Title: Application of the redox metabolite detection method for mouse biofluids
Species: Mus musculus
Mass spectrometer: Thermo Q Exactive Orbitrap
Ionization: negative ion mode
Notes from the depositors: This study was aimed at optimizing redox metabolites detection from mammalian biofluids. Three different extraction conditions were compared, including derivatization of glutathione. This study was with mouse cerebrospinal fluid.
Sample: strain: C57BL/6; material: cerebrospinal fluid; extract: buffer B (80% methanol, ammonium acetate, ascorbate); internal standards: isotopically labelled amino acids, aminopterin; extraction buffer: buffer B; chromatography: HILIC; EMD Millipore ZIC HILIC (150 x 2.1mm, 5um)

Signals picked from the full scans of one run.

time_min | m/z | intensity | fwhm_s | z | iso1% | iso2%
0.06 | 131.036 | 3.7e5 | 8 | - | - | -
0.08 | 394.966 | 3.5e5 | 3 | 1 | 15 | -
0.16 | 121.030 | 3.0e5 | 20 | - | - | -
0.21 | 394.965 | 2.9e5 | 3 | - | - | -
0.33 | 394.966 | 2.3e5 | 3 | - | - | -
0.43 | 394.966 | 4.9e5 | 2 | - | - | -
0.46 | 135.971 | 9.2e5 | 23 | - | - | -
0.46 | 116.929 | 3.5e5 | 23 | - | - | -
0.56 | 94.981 | 2.4e6 | 8 | - | - | -
0.58 | 394.965 | 1.5e5 | 4 | - | - | -
0.63 | 121.030 | 3.0e5 | 57 | - | - | -
0.68 | 94.981 | 2.4e6 | 8 | - | - | -
0.71 | 394.966 | 1.6e5 | 3 | - | - | -
0.76 | 91.022 | 8.6e5 | 48 | - | - | -
0.80 | 394.965 | 1.4e5 | 3 | - | - | -
0.86 | 94.981 | 2.4e6 | 18 | - | - | -
0.91 | 135.971 | 9.6e5 | 18 | - | - | -
0.91 | 394.965 | 2.5e5 | 2 | - | - | -
1.11 | 394.965 | 1.3e5 | 3 | 1 | 14 | -
1.19 | 115.076 | 3.3e5 | 38 | - | - | -
1.19 | 89.024 | 3.0e5 | 92 | - | - | -
1.21 | 394.965 | 3.9e5 | 3 | - | - | -
1.21 | 135.030 | 2.4e5 | 109 | - | - | -
1.24 | 135.971 | 1.0e6 | 20 | - | - | -
1.31 | 94.981 | 2.5e6 | 21 | - | - | -
1.34 | 394.965 | 2.0e5 | 3 | - | - | -
1.41 | 151.040 | 1.4e5 | 42 | - | - | -
1.46 | 91.022 | 8.5e5 | 17 | - | - | -
1.51 | 135.971 | 1.1e6 | 39 | 1 | 2 | -
1.51 | 394.966 | 1.9e5 | 3 | - | - | -
1.59 | 94.981 | 2.6e6 | 14 | - | - | -
1.61 | 115.076 | 3.7e5 | 15 | - | - | -
1.66 | 100.986 | 2.1e5 | 35 | - | - | -
1.72 | 94.981 | 2.4e6 | 5 | - | - | -
1.74 | 115.076 | 3.2e5 | 15 | - | - | -
1.77 | 95.980 | 1.5e5 | 38 | - | - | -
1.87 | 298.943 | 3.6e6 | 8 | 1 | 4 | 5
1.92 | 374.245 | 3.6e5 | 14 | 1 | 22 | 3
1.94 | 121.030 | 2.9e5 | 26 | - | - | -
1.97 | 374.073 | 1.8e5 | 9 | 1 | 17 | -
1.99 | 239.060 | 1.6e5 | 24 | - | - | -
1.99 | 91.022 | 8.5e5 | 17 | - | - | -
1.99 | 76.970 | 2.5e5 | 41 | - | - | -
2.02 | 137.941 | 3.2e5 | 12 | - | - | -
2.02 | 163.062 | 1.7e5 | 14 | - | - | -
2.07 | 115.076 | 3.7e5 | 9 | 1 | 8 | -
2.07 | 185.155 | 2.9e5 | 12 | 1 | 13 | -
2.14 | 171.139 | 6.4e6 | 11 | 1 | 10 | -
2.14 | 165.041 | 1.0e6 | 12 | 1 | 5 | 7
2.14 | 135.971 | 9.9e5 | 106 | - | - | -
2.14 | 315.036 | 2.4e5 | 15 | 1 | 13 | -
2.14 | 243.015 | 1.3e5 | 9 | 1 | 10 | -
2.24 | 242.176 | 3.3e5 | 9 | 1 | 15 | -
2.27 | 347.062 | 4.1e5 | 9 | 1 | 17 | 3
2.29 | 129.092 | 4.6e5 | 11 | 1 | 7 | -
2.29 | 259.046 | 1.6e5 | 9 | 1 | 10 | -
2.29 | 156.007 | 1.4e5 | 9 | - | - | -
2.32 | 215.020 | 1.5e6 | 9 | 1 | 9 | -
2.34 | 228.015 | 6.2e5 | 10 | 1 | 10 | -
2.34 | 115.076 | 3.4e5 | 9 | - | - | -
2.34 | 228.051 | 3.1e5 | 8 | 1 | 9 | -
2.37 | 170.028 | 3.0e5 | 11 | - | - | -
2.37 | 214.036 | 1.8e5 | 8 | - | - | -
2.39 | 207.012 | 7.9e5 | 8 | 1 | 10 | 3
2.39 | 137.941 | 3.3e5 | 26 | - | - | -
2.39 | 216.051 | 2.9e5 | 9 | - | - | -
2.39 | 156.030 | 1.5e5 | 9 | - | - | -
2.42 | 100.986 | 2.2e5 | 42 | - | - | -
2.42 | 212.020 | 2.0e5 | 8 | - | - | -
2.44 | 115.076 | 1.6e6 | 8 | 1 | 7 | -
2.44 | 303.036 | 8.0e5 | 5 | 1 | 13 | 2
2.44 | 201.041 | 6.8e5 | 6 | 1 | 9 | -
2.44 | 240.051 | 6.5e5 | 6 | 1 | 13 | -
2.44 | 274.057 | 2.5e5 | 5 | 1 | 13 | -
2.44 | 241.035 | 2.5e5 | 5 | 1 | 11 | -
2.44 | 129.056 | 2.1e5 | 11 | - | - | -
2.44 | 186.041 | 1.7e5 | 8 | - | - | -
2.44 | 273.025 | 1.5e5 | 9 | 1 | 17 | -
2.44 | 258.062 | 1.4e5 | 6 | - | - | -
2.44 | 187.025 | 1.3e5 | 9 | - | - | -
2.44 | 112.986 | 1.3e5 | 11 | - | - | -
2.44 | 293.052 | 1.3e5 | 9 | 1 | 12 | -
2.54 | 394.965 | 1.9e5 | 3 | 1 | 15 | -
2.54 | 228.932 | 1.4e5 | 121 | - | - | -
2.62 | 121.030 | 2.9e5 | 42 | - | - | -
2.62 | 151.040 | 2.2e5 | 103 | 1 | 12 | -
2.64 | 275.041 | 1.3e6 | 14 | 1 | 10 | 2
2.67 | 185.009 | 2.4e6 | 14 | 1 | 9 | 1
2.67 | 139.051 | 1.5e5 | 11 | - | - | -
2.70 | 256.046 | 4.6e5 | 14 | - | - | -
2.70 | 86.000 | 1.2e5 | 20 | - | - | -
2.72 | 101.024 | 1.0e6 | 11 | 1 | 5 | -
2.72 | 121.030 | 2.8e5 | 6 | - | - | -
2.75 | 91.022 | 1.2e6 | 57 | - | - | -
2.77 | 245.030 | 1.3e6 | 13 | 1 | 11 | 2
2.77 | 394.966 | 2.4e5 | 3 | 1 | 16 | -
2.77 | 100.986 | 2.0e5 | 9 | - | - | -
2.82 | 121.029 | 2.8e5 | 5 | - | - | -
2.82 | 98.001 | 1.8e5 | 8 | - | - | -
2.82 | 110.025 | 1.4e5 | 172 | - | - | -
2.85 | 125.036 | 1.4e6 | 12 | 1 | 5 | -
2.85 | 305.052 | 3.4e5 | 15 | 1 | 12 | -
2.85 | 135.030 | 2.2e5 | 24 | - | - | -
2.90 | 394.966 | 3.9e5 | 4 | 1 | 15 | -
2.92 | 105.019 | 4.2e5 | 6 | - | - | -
2.92 | 98.001 | 2.6e5 | 9 | - | - | -
2.92 | 273.025 | 2.3e5 | 19 | - | - | -
2.95 | 115.076 | 3.9e5 | 18 | - | - | -
2.95 | 157.007 | 2.8e5 | 11 | - | - | -
2.95 | 135.030 | 2.0e5 | 12 | - | - | -
2.97 | 121.029 | 5.3e5 | 9 | 1 | 11 | -
2.97 | 157.021 | 3.1e5 | 14 | - | - | -
2.97 | 101.061 | 3.0e5 | 60 | 1 | 9 | -
3.00 | 157.014 | 4.7e7 | 14 | 1 | 7 | 1
3.02 | 105.019 | 7.3e5 | 6 | 1 | 3 | 5
3.02 | 157.008 | 3.6e5 | 12 | - | - | -
3.02 | 114.020 | 1.4e5 | 33 | - | - | -
3.07 | 121.029 | 6.3e5 | 15 | - | - | -
3.07 | 129.019 | 3.6e5 | 29 | - | - | -
3.07 | 114.936 | 2.6e5 | 15 | - | - | -
3.07 | 137.941 | 2.6e5 | 115 | - | - | -
3.12 | 174.041 | 8.3e5 | 17 | 1 | 8 | -
3.12 | 130.931 | 1.9e5 | 18 | - | - | -
3.12 | 155.046 | 1.7e5 | 17 | - | - | -
3.14 | 243.015 | 1.2e5 | 15 | - | - | -
3.15 | 259.046 | 4.5e5 | 25 | 1 | 9 | -
3.15 | 158.010 | 3.4e5 | 17 | - | - | -
3.15 | 205.035 | 2.3e5 | 38 | 1 | 8 | -
3.15 | 123.902 | 1.5e5 | 21 | - | - | -
3.15 | 271.010 | 1.2e5 | 11 | 1 | 12 | -
3.17 | 152.983 | 7.8e5 | 14 | - | - | -
3.20 | 215.020 | 2.0e6 | 15 | 1 | 9 | 2
3.20 | 91.022 | 9.3e5 | 20 | - | - | -
3.20 | 117.056 | 1.4e5 | 20 | - | - | -
3.22 | 94.981 | 2.8e6 | 101 | - | - | -
3.25 | 187.025 | 7.3e6 | 17 | 1 | 8 | 1
3.25 | 111.009 | 8.9e5 | 12 | 1 | 6 | -
3.27 | 394.966 | 1.4e5 | 5 | - | - | -
3.30 | 261.025 | 2.6e5 | 15 | 1 | 13 | -
3.32 | 213.012 | 1.7e5 | 23 | - | - | -
3.39 | 394.966 | 1.3e5 | 3 | - | - | -
3.40 | 135.030 | 3.9e5 | 21 | - | - | -
3.40 | 183.066 | 2.8e5 | 15 | 1 | 12 | -
3.40 | 203.020 | 2.8e5 | 23 | 1 | 9 | -
3.42 | 89.024 | 5.1e5 | 21 | - | - | -
3.42 | 117.019 | 3.6e5 | 8 | - | - | -
3.42 | 188.020 | 3.4e5 | 17 | - | - | -
3.45 | 212.020 | 2.6e5 | 17 | 1 | 12 | -
3.45 | 95.980 | 1.6e5 | 142 | - | - | -
3.47 | 115.076 | 3.8e5 | 14 | - | - | -
3.50 | 135.030 | 6.8e5 | 9 | - | - | -
3.50 | 100.986 | 2.2e5 | 75 | - | - | -
3.50 | 137.036 | 2.0e5 | 18 | - | - | -
3.50 | 394.965 | 1.5e5 | 4 | - | - | -
3.52 | 89.024 | 7.9e5 | 14 | - | - | -
3.58 | 117.019 | 6.2e5 | 11 | - | - | -
3.58 | 161.009 | 3.9e5 | 17 | 1 | 7 | -
3.58 | 121.030 | 3.1e5 | 21 | - | - | -
3.58 | 71.014 | 1.5e5 | 18 | - | - | -
3.60 | 99.009 | 2.0e5 | 27 | - | - | -
3.65 | 153.067 | 1.3e5 | 17 | - | - | -
3.68 | 185.000 | 1.6e5 | 15 | - | - | -
3.68 | 121.041 | 1.3e5 | 20 | - | - | -
3.70 | 124.988 | 6.2e5 | 20 | 1 | 7 | -
3.70 | 152.983 | 5.9e5 | 15 | - | - | -
3.70 | 185.018 | 1.7e5 | 21 | - | - | -
3.70 | 185.016 | 1.4e5 | 21 | - | - | -
3.73 | 185.009 | 2.6e7 | 20 | 1 | 8 | 1
3.73 | 94.981 | 3.0e6 | 33 | - | - | -
3.73 | 127.004 | 2.5e5 | 9 | - | - | -
3.73 | 393.008 | 1.5e5 | 12 | 1 | 18 | -
3.75 | 185.001 | 1.6e5 | 17 | - | - | -
3.75 | 394.966 | 1.4e5 | 5 | 1 | 16 | -
3.75 | 220.046 | 1.4e5 | 19 | - | - | -
3.78 | 111.056 | 1.8e5 | 17 | - | - | -
3.83 | 103.004 | 6.7e5 | 6 | - | - | -
3.83 | 394.965 | 1.5e5 | 3 | - | - | -
3.83 | 144.030 | 1.4e5 | 18 | - | - | -
3.85 | 75.009 | 1.4e6 | 6 | - | - | -
3.85 | 273.025 | 3.0e5 | 15 | 1 | 11 | -
3.88 | 115.076 | 3.3e5 | 9 | - | - | -
3.93 | 91.022 | 8.8e5 | 89 | - | - | -
3.93 | 331.031 | 4.9e5 | 18 | 1 | 13 | -
3.93 | 76.970 | 2.9e5 | 27 | - | - | -
3.95 | 175.025 | 4.3e5 | 27 | - | - | -
3.95 | 394.966 | 2.6e5 | 3 | 1 | 13 | -
3.98 | 75.009 | 4.0e6 | 9 | - | - | -
4.00 | 103.040 | 1.6e5 | 20 | - | - | -
4.03 | 75.009 | 5.5e6 | 9 | - | - | -
4.05 | 394.965 | 4.7e5 | 3 | 1 | 13 | 8
4.05 | 156.030 | 3.1e5 | 23 | - | - | -
4.05 | 72.993 | 2.0e5 | 6 | - | - | -
4.05 | 130.999 | 1.3e5 | 18 | - | - | -
4.10 | 103.004 | 2.3e6 | 15 | 1 | 4 | 1
4.10 | 76.012 | 1.5e5 | 17 | - | - | -
4.13 | 117.019 | 3.4e5 | 29 | - | - | -
4.15 | 75.009 | 4.2e6 | 8 | - | - | -
4.15 | 89.024 | 7.9e5 | 11 | - | - | -
4.23 | 72.993 | 3.8e5 | 17 | - | - | -
4.25 | 89.024 | 1.0e6 | 8 | - | - | -
4.25 | 133.014 | 2.1e5 | 23 | - | - | -
4.28 | 218.103 | 3.5e5 | 21 | - | - | -
4.30 | 117.019 | 5.4e5 | 11 | - | - | -
4.30 | 147.030 | 2.5e5 | 184 | - | - | -
4.33 | 100.986 | 2.1e5 | 29 | - | - | -
4.35 | 157.014 | 1.8e5 | 11 | - | - | -
4.35 | 71.014 | 1.3e5 | 32 | - | - | -
4.38 | 190.036 | 2.3e5 | 20 | - | - | -
4.38 | 221.030 | 1.9e5 | 17 | - | - | -
4.40 | 96.977 | 1.2e5 | 32 | - | - | -
4.46 | 121.030 | 2.9e5 | 89 | - | - | -
4.46 | 141.067 | 1.3e5 | 12 | - | - | -
4.51 | 394.965 | 2.4e5 | 3 | - | - | -
4.51 | 157.014 | 1.5e5 | 29 | - | - | -
4.56 | 94.981 | 3.1e6 | 33 | - | - | -
4.58 | 95.980 | 1.6e5 | 14 | - | - | -
4.61 | 173.009 | 5.9e5 | 23 | 1 | 7 | -
4.61 | 215.067 | 2.2e5 | 18 | - | - | -
4.66 | 181.051 | 1.8e5 | 21 | - | - | -
4.73 | 186.041 | 1.8e6 | 21 | 1 | 8 | -
4.73 | 202.036 | 2.5e5 | 24 | 1 | 9 | -
4.73 | 394.965 | 2.2e5 | 5 | 1 | 11 | -
4.73 | 95.980 | 1.7e5 | 148 | - | - | -
4.76 | 94.981 | 3.1e6 | 12 | - | - | -
4.76 | 115.004 | 1.8e5 | 18 | - | - | -
4.76 | 213.041 | 1.7e5 | 27 | - | - | -
4.78 | 76.970 | 2.9e5 | 77 | - | - | -
4.81 | 103.040 | 2.1e5 | 14 | - | - | -
4.83 | 135.971 | 1.1e6 | 54 | - | - | -
4.88 | 100.986 | 2.2e5 | 98 | - | - | -
4.88 | 394.965 | 2.0e5 | 5 | 1 | 15 | -
4.88 | 115.004 | 1.8e5 | 11 | - | - | -
4.91 | 94.981 | 3.0e6 | 11 | - | - | -
4.91 | 174.099 | 8.4e5 | 20 | - | - | -
4.91 | 164.072 | 2.5e5 | 20 | 1 | 10 | 6
4.98 | 135.971 | 1.1e6 | 15 | - | - | -
4.98 | 124.004 | 2.4e5 | 8 | - | - | -
5.01 | 89.024 | 4.9e6 | 9 | - | - | -
5.08 | 394.966 | 2.2e5 | 3 | 1 | 18 | -
5.13 | 89.024 | 1.4e7 | 15 | 1 | 3 | -
5.13 | 124.004 | 4.3e5 | 8 | 1 | 8 | -
5.21 | 200.020 | 4.0e6 | 26 | 1 | 8 | 1
5.21 | 94.981 | 3.0e6 | 20 | - | - | -
5.21 | 156.030 | 1.5e6 | 24 | 1 | 7 | -
5.21 | 135.971 | 9.3e5 | 30 | - | - | -
5.23 | 91.022 | 8.7e5 | 17 | - | - | -
5.23 | 90.028 | 4.8e5 | 14 | - | - | -
5.28 | 187.042 | 1.1e6 | 20 | - | - | -
5.28 | 186.046 | 2.7e5 | 18 | - | - | -
5.28 | 394.965 | 2.3e5 | 3 | 1 | 15 | -
5.30 | 284.998 | 2.3e5 | 18 | 1 | 9 | -
5.31 | 89.024 | 1.4e7 | 12 | 1 | 3 | 1
5.34 | 115.076 | 3.8e5 | 39 | - | - | -
5.39 | 103.040 | 2.5e5 | 41 | - | - | -
5.39 | 137.105 | 2.4e5 | 8 | - | - | -
5.46 | 394.965 | 1.6e5 | 3 | - | - | -
5.51 | 137.105 | 5.2e5 | 5 | - | - | -
5.56 | 394.966 | 3.3e5 | 3 | - | - | -
5.56 | 146.966 | 2.5e5 | 17 | - | - | -
5.56 | 130.087 | 2.3e5 | 14 | - | - | -
5.59 | 137.105 | 5.7e5 | 8 | - | - | -
5.61 | 91.022 | 6.1e5 | 6 | - | - | -
5.66 | 135.971 | 9.5e5 | 6 | - | - | -
5.66 | 394.966 | 4.9e5 | 3 | 1 | 15 | -
5.78 | 327.036 | 1.4e5 | 15 | 1 | 14 | -
5.79 | 115.076 | 3.4e5 | 15 | - | - | -
5.86 | 128.035 | 9.8e5 | 15 | 1 | 7 | -
5.86 | 228.932 | 1.4e5 | 92 | - | - | -
5.86 | 127.004 | 1.2e5 | 6 | - | - | -
5.89 | 269.078 | 1.3e6 | 17 | 1 | 13 | -
5.89 | 135.971 | 9.8e5 | 8 | 1 | 3 | -
5.89 | 394.966 | 2.9e5 | 3 | 1 | 18 | -
5.89 | 135.945 | 2.7e5 | 20 | - | - | -
5.89 | 139.999 | 1.6e5 | 15 | - | - | -
5.94 | 94.981 | 2.8e6 | 35 | - | - | -
5.99 | 137.104 | 5.9e5 | 8 | - | - | -
6.01 | 91.022 | 8.6e5 | 23 | - | - | -
6.01 | 129.019 | 2.8e5 | 45 | 1 | 6 | -
6.04 | 124.988 | 3.8e5 | 14 | - | - | -
6.04 | 135.945 | 2.5e5 | 35 | - | - | -
6.04 | 394.966 | 1.7e5 | 3 | - | - | -
6.06 | 115.076 | 3.5e5 | 6 | - | - | -
6.06 | 93.035 | 1.7e5 | 354 | - | - | -
6.09 | 127.004 | 9.2e5 | 8 | - | - | -
6.11 | 124.991 | 3.5e6 | 8 | - | - | -
6.14 | 187.016 | 1.4e5 | 9 | - | - | -
6.16 | 94.981 | 3.1e6 | 51 | - | - | -
6.16 | 76.970 | 3.0e5 | 81 | - | - | -
6.16 | 135.030 | 2.5e5 | 130 | - | - | -
6.16 | 110.025 | 1.5e5 | 97 | - | - | -
6.22 | 394.965 | 3.8e5 | 3 | - | - | -
6.22 | 187.016 | 1.7e5 | 11 | - | - | -
6.22 | 187.032 | 1.5e5 | 18 | - | - | -
6.24 | 187.025 | 2.4e7 | 21 | 1 | 8 | -
6.24 | 124.991 | 4.4e6 | 11 | 1 | 3 | 4
6.24 | 154.999 | 3.8e6 | 21 | 1 | 7 | 1
6.24 | 375.057 | 4.0e5 | 15 | 1 | 17 | -
6.24 | 115.076 | 3.4e5 | 11 | - | - | -
6.24 | 159.030 | 2.3e5 | 20 | - | - | -
6.26 | 335.006 | 1.6e5 | 15 | 1 | 11 | 6
6.27 | 169.014 | 1.8e6 | 21 | 1 | 7 | -
6.27 | 397.039 | 2.3e5 | 17 | - | - | -
6.29 | 111.009 | 4.1e5 | 26 | 1 | 7 | -
6.29 | 186.017 | 3.8e5 | 23 | - | - | -
6.29 | 148.986 | 3.2e5 | 24 | - | - | -
6.32 | 91.022 | 9.5e5 | 59 | - | - | -
6.32 | 89.024 | 6.7e5 | 20 | - | - | -
6.32 | 121.030 | 3.3e5 | 54 | - | - | -
6.32 | 189.029 | 2.7e5 | 21 | - | - | -
6.32 | 187.017 | 1.7e5 | 11 | - | - | -
6.34 | 135.971 | 1.1e6 | 53 | - | - | -
6.34 | 394.965 | 2.5e5 | 3 | 1 | 14 | -
6.39 | 75.009 | 3.6e5 | 6 | - | - | -
6.47 | 394.966 | 1.9e5 | 3 | - | - | -
6.49 | 121.030 | 2.9e5 | 8 | - | - | -
6.52 | 115.076 | 3.3e5 | 14 | - | - | -
6.57 | 135.945 | 2.1e5 | 27 | - | - | -
6.59 | 394.965 | 1.5e5 | 3 | - | - | -
6.59 | 221.067 | 7.8e5 | 17 | 1 | 10 | -
6.59 | 129.019 | 4.1e5 | 32 | 1 | 7 | -
6.59 | 191.020 | 2.6e5 | 27 | 1 | 8 | -
6.64 | 75.009 | 1.2e6 | 18 | 1 | 3 | -
6.69 | 163.061 | 7.8e5 | 21 | 1 | 9 | -
6.69 | 185.009 | 2.6e5 | 6 | - | - | -
6.69 | 394.966 | 1.4e5 | 4 | - | - | -
6.72 | 129.019 | 3.6e5 | 14 | - | - | -
6.72 | 100.986 | 2.4e5 | 44 | - | - | -
6.72 | 243.062 | 2.3e5 | 20 | - | - | -
6.72 | 135.030 | 2.0e5 | 15 | - | - | -
6.74 | 151.026 | 1.5e5 | 20 | - | - | -
6.77 | 101.061 | 1.6e5 | 32 | - | - | -
6.79 | 121.030 | 2.8e5 | 17 | - | - | -
6.94 | 135.971 | 7.2e5 | 14 | - | - | -
6.94 | 172.958 | 2.9e5 | 74 | - | - | -
6.94 | 228.932 | 1.7e5 | 69 | - | - | -
6.99 | 135.945 | 1.7e5 | 99 | - | - | -
6.99 | 110.025 | 1.3e5 | 8 | - | - | -
7.02 | 94.981 | 2.8e6 | 17 | - | - | -
7.02 | 121.030 | 3.0e5 | 11 | - | - | -
7.02 | 76.970 | 2.9e5 | 14 | - | - | -
7.02 | 101.061 | 1.6e5 | 9 | - | - | -
7.04 | 115.077 | 3.7e5 | 12 | - | - | -
7.04 | 116.072 | 1.4e5 | 20 | - | - | -
7.07 | 105.019 | 2.4e6 | 6 | - | - | -
7.07 | 394.966 | 1.4e5 | 5 | 1 | 19 | -
7.10 | 122.086 | 2.4e5 | 18 | - | - | -
7.10 | 188.939 | 1.7e5 | 71 | - | - | -
7.15 | 89.024 | 4.5e5 | 24 | - | - | -
7.15 | 101.061 | 1.7e5 | 20 | - | - | -
7.17 | 115.076 | 3.5e5 | 8 | - | - | -
7.17 | 106.023 | 3.5e5 | 8 | - | - | -
7.20 | 135.971 | 9.4e5 | 12 | - | - | -
7.20 | 394.966 | 2.3e5 | 3 | - | - | -
7.20 | 110.025 | 1.5e5 | 21 | - | - | -
7.20 | 217.036 | 1.3e5 | 20 | - | - | -
7.22 | 147.030 | 1.7e5 | 21 | - | - | -
7.27 | 94.981 | 3.0e6 | 12 | - | - | -
7.27 | 91.022 | 8.4e5 | 9 | - | - | -
7.27 | 115.076 | 3.8e5 | 90 | - | - | -
7.30 | 105.019 | 1.2e7 | 15 | 1 | 3 | 1
7.32 | 76.970 | 2.8e5 | 184 | - | - | -
7.35 | 219.032 | 4.3e6 | 15 | 1 | 6 | 2
7.35 | 218.036 | 1.1e6 | 15 | 1 | 9 | 25
7.35 | 208.993 | 3.4e5 | 21 | - | - | -
7.35 | 394.966 | 3.2e5 | 3 | - | - | -
7.35 | 253.002 | 1.6e5 | 15 | - | - | -
7.35 | 304.981 | 1.4e5 | 21 | 1 | 13 | -
7.35 | 105.024 | 1.2e5 | 6 | - | - | -
7.37 | 91.022 | 9.3e5 | 14 | - | - | -
7.37 | 100.986 | 2.2e5 | 18 | - | - | -
7.42 | 105.019 | 9.0e6 | 8 | - | - | -
7.45 | 129.019 | 1.7e5 | 20 | - | - | -
7.45 | 120.070 | 1.7e5 | 18 | - | - | -
7.47 | 190.094 | 4.3e5 | 18 | - | - | -
7.47 | 330.047 | 3.0e5 | 19 | - | - | -
7.47 | 145.014 | 1.6e5 | 32 | - | - | -
7.47 | 180.067 | 1.6e5 | 21 | - | - | -
7.52 | 100.986 | 2.2e5 | 27 | - | - | -
7.52 | 130.015 | 2.0e5 | 24 | - | - | -
7.52 | 151.061 | 1.3e5 | 18 | - | - | -
7.55 | 394.966 | 1.2e5 | 3 | - | - | -
7.57 | 190.036 | 1.7e5 | 30 | - | - | -
7.62 | 145.014 | 1.9e5 | 6 | - | - | -
7.67 | 135.971 | 8.5e5 | 26 | 1 | 2 | -
7.67 | 80.917 | 1.9e5 | 21 | - | - | -
7.67 | 394.965 | 1.5e5 | 3 | 1 | 18 | 10
7.70 | 88.004 | 3.9e5 | 23 | - | - | -
7.70 | 208.935 | 1.9e5 | 11 | - | - | -
7.70 | 78.919 | 1.8e5 | 21 | - | - | -
7.70 | 202.036 | 1.7e5 | 32 | - | - | -
7.77 | 226.997 | 1.3e5 | 11 | - | - | -
7.77 | 173.009 | 3.5e6 | 14 | 1 | 7 | 1
7.77 | 175.025 | 5.0e5 | 17 | 1 | 7 | -
7.77 | 142.999 | 2.8e5 | 11 | 1 | 5 | -
7.77 | 92.928 | 2.3e5 | 14 | - | - | -
7.77 | 394.966 | 2.2e5 | 3 | 1 | 12 | -
7.77 | 261.025 | 1.8e5 | 9 | 1 | 8 | -
7.80 | 94.925 | 1.6e5 | 14 | - | - | -
7.82 | 167.021 | 3.3e5 | 18 | - | - | -
7.85 | 91.022 | 8.9e5 | 29 | - | - | -
